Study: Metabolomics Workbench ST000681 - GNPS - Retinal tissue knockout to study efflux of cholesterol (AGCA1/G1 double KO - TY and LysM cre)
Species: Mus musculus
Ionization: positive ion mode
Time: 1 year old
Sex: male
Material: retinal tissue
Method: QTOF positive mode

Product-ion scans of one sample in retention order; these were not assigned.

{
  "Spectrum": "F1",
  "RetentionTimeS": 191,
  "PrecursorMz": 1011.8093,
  "moz": [1011.809, 667.516, 727.540, 719.562, 755.631, 327.222, 443.266, 383.244, 653.489, 635.487],
  "h": [100, 81, 11, 8, 5, 2, 2, 2, 2, 2]
}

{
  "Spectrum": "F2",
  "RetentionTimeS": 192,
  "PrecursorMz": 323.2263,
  "moz": [302.145, 323.223, 302.307, 302.262, 56.967, 302.187, 285.167, 267.184, 59.062, 243.128],
  "h": [100, 42, 28, 5, 5, 3, 3, 3, 2, 2]
}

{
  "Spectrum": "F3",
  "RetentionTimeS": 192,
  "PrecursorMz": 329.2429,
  "moz": [329.242, 302.146, 323.228, 302.308, 174.991, 323.252, 291.209, 98.986, 285.282, 323.145],
  "h": [100, 35, 13, 12, 3, 3, 2, 2, 2, 2]
}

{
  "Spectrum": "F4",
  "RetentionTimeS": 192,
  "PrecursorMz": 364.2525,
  "moz": [341.236, 329.243, 329.297, 347.310, 359.246, 302.147, 323.226, 255.260, 329.197, 302.305],
  "h": [100, 59, 49, 30, 29, 17, 15, 8, 6, 5]
}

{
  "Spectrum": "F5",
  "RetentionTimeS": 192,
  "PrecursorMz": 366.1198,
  "moz": [341.236, 329.297, 329.242, 359.249, 347.308, 88.114, 302.145, 323.229, 364.269, 364.324],
  "h": [100, 56, 40, 33, 33, 23, 11, 9, 8, 8]
}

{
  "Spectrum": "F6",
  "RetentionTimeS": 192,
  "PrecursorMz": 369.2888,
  "moz": [369.288, 341.236, 329.296, 329.241, 347.306, 359.246, 323.223, 302.144, 364.325, 366.259],
  "h": [100, 21, 11, 9, 8, 6, 3, 2, 2, 2]
}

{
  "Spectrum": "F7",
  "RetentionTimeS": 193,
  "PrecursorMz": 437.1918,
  "moz": [413.265, 437.192, 369.288, 301.140, 413.323, 408.308, 341.236, 391.285, 250.175, 189.019],
  "h": [100, 29, 21, 8, 4, 3, 2, 2, 2, 2]
}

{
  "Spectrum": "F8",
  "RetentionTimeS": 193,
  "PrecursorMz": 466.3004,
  "moz": [413.266, 437.194, 369.288, 466.304, 449.278, 437.329, 431.261, 408.316, 342.236, 413.325],
  "h": [100, 51, 15, 13, 13, 12, 10, 5, 4, 4]
}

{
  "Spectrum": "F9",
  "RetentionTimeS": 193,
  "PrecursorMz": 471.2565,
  "moz": [471.255, 413.265, 437.192, 449.277, 369.285, 466.304, 431.262, 342.237, 437.326, 341.234],
  "h": [100, 38, 20, 7, 6, 5, 5, 4, 3, 2]
}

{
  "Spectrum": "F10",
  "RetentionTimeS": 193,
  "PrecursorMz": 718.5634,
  "moz": [545.381, 718.561, 471.255, 540.428, 523.402, 413.269, 271.119, 191.107, 437.191, 253.106],
  "h": [100, 56, 21, 7, 6, 3, 2, 1, 1, 1]
}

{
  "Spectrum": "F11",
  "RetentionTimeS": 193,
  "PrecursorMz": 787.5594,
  "moz": [718.561, 545.380, 471.255, 443.267, 540.420, 523.404, 787.550, 413.263, 718.474, 667.513],
  "h": [100, 82, 16, 9, 6, 5, 4, 4, 4, 3]
}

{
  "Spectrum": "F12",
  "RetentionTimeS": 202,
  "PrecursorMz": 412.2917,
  "moz": [385.330, 284.298, 403.340, 366.259, 371.312, 395.276, 371.206, 317.242, 377.338, 371.169],
  "h": [100, 25, 24, 7, 7, 6, 3, 3, 3, 3]
}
